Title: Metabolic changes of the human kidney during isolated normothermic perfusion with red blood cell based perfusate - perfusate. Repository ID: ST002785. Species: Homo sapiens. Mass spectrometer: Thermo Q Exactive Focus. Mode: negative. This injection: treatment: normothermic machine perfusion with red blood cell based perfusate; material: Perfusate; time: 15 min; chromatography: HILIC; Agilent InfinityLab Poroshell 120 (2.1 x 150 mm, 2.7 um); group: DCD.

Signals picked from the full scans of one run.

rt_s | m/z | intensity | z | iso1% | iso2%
726 | 174.012 | 6.6e4 | - | - | -
726 | 250.145 | 6.2e4 | - | - | -
726 | 566.839 | 1.6e5 | - | - | -
726 | 294.894 | 5.8e4 | - | - | -
726 | 240.020 | 4.9e4 | - | - | -
726 | 954.711 | 4.4e4 | - | - | -
726 | 465.041 | 4.2e4 | - | - | -
727 | 115.007 | 2.7e5 | - | - | -
727 | 327.839 | 5.5e4 | - | - | -
727 | 119.070 | 4.6e4 | - | - | -
727 | 101.024 | 1.0e5 | - | - | -
727 | 125.900 | 4.0e4 | - | - | -
727 | 114.056 | 3.2e4 | - | - | -
727 | 176.655 | 6.7e4 | - | - | -
727 | 199.171 | 6.3e4 | - | - | -
727 | 241.217 | 5.6e4 | - | - | -
727 | 161.108 | 4.4e4 | - | - | -
727 | 116.983 | 3.7e4 | - | - | -
727 | 151.040 | 3.4e4 | - | - | -
728 | 173.282 | 7.6e4 | - | - | -
728 | 177.964 | 6.9e4 | - | - | -
728 | 671.799 | 6.5e4 | - | - | -
728 | 241.012 | 9.2e4 | - | - | -
728 | 272.063 | 5.3e4 | - | - | -
728 | 158.046 | 5.1e4 | - | - | -
729 | 294.894 | 5.0e4 | - | - | -
729 | 128.951 | 4.6e4 | - | - | -
729 | 162.982 | 7.6e4 | - | - | -
729 | 136.991 | 4.9e4 | - | - | -
729 | 348.000 | 3.7e4 | - | - | -
729 | 571.023 | 3.2e4 | - | - | -
730 | 182.093 | 7.3e4 | - | - | -
730 | 157.087 | 7.2e4 | - | - | -
730 | 406.876 | 4.5e4 | - | - | -
730 | 234.894 | 3.5e4 | - | - | -
730 | 584.977 | 3.4e4 | - | - | -
730 | 93.981 | 4.5e4 | - | - | -
730 | 115.007 | 2.4e5 | - | - | -
730 | 640.751 | 1.5e5 | - | - | -
730 | 79.957 | 3.6e4 | - | - | -
731 | 219.175 | 4.7e4 | - | - | -
731 | 135.045 | 3.7e4 | - | - | -
731 | 140.011 | 2.1e5 | - | - | -
731 | 467.047 | 1.7e5 | - | - | -
731 | 481.987 | 9.0e4 | - | - | -
731 | 452.936 | 5.8e4 | - | - | -
731 | 675.960 | 7.4e4 | - | - | -
731 | 583.818 | 6.7e4 | - | - | -
731 | 690.774 | 5.8e4 | - | - | -
731 | 444.796 | 4.8e4 | - | - | -
731 | 236.971 | 4.6e4 | - | - | -
731 | 430.298 | 3.4e4 | - | - | -
731 | 504.993 | 3.3e4 | - | - | -
732 | 604.794 | 8.5e4 | - | - | -
732 | 186.077 | 5.2e4 | - | - | -
732 | 560.776 | 5.0e4 | - | - | -
732 | 111.020 | 4.4e4 | - | - | -
732 | 854.665 | 4.1e4 | - | - | -
732 | 245.015 | 3.3e4 | - | - | -
732 | 312.868 | 1.7e5 | - | - | -
732 | 346.856 | 1.3e5 | - | - | -
732 | 344.319 | 7.8e4 | 2 | 64 | -
732 | 501.995 | 7.5e4 | - | - | -
732 | 185.941 | 5.5e4 | - | - | -
732 | 816.710 | 4.9e4 | - | - | -
732 | 465.041 | 4.3e4 | - | - | -
732 | 393.857 | 4.1e4 | - | - | -
732 | 151.051 | 4.0e4 | - | - | -
732 | 370.866 | 3.9e4 | - | - | -
732 | 274.931 | 2.6e5 | - | - | -
732 | 290.889 | 2.5e5 | - | - | -
732 | 408.866 | 2.3e5 | - | - | -
732 | 348.844 | 1.6e5 | - | - | -
732 | 445.079 | 1.1e5 | - | - | -
732 | 778.756 | 9.1e4 | - | - | -
732 | 446.073 | 8.8e4 | - | - | -
732 | 276.972 | 8.8e4 | - | - | -
732 | 187.107 | 6.7e4 | - | - | -
732 | 176.655 | 5.7e4 | - | - | -
732 | 98.967 | 5.6e4 | - | - | -
732 | 173.282 | 5.2e4 | - | - | -
732 | 524.809 | 4.5e4 | - | - | -
732 | 147.066 | 4.0e4 | - | - | -
732 | 125.900 | 3.6e4 | - | - | -
733 | 175.021 | 2.2e5 | - | - | -
733 | 273.937 | 1.4e5 | - | - | -
733 | 156.892 | 8.5e4 | - | - | -
733 | 352.944 | 7.8e4 | - | - | -
733 | 199.170 | 5.9e4 | - | - | -
733 | 311.352 | 4.8e4 | - | - | -
733 | 123.989 | 4.2e4 | - | - | -
733 | 366.044 | 3.6e4 | - | - | -
733 | 847.757 | 4.2e4 | - | - | -
733 | 143.035 | 3.5e4 | - | - | -
733 | 214.916 | 2.4e5 | - | - | -
733 | 159.992 | 1.3e5 | - | - | -
733 | 342.316 | 8.3e4 | - | - | -
733 | 427.835 | 6.3e4 | - | - | -
733 | 256.966 | 5.9e4 | - | - | -
733 | 343.820 | 5.6e4 | - | - | -
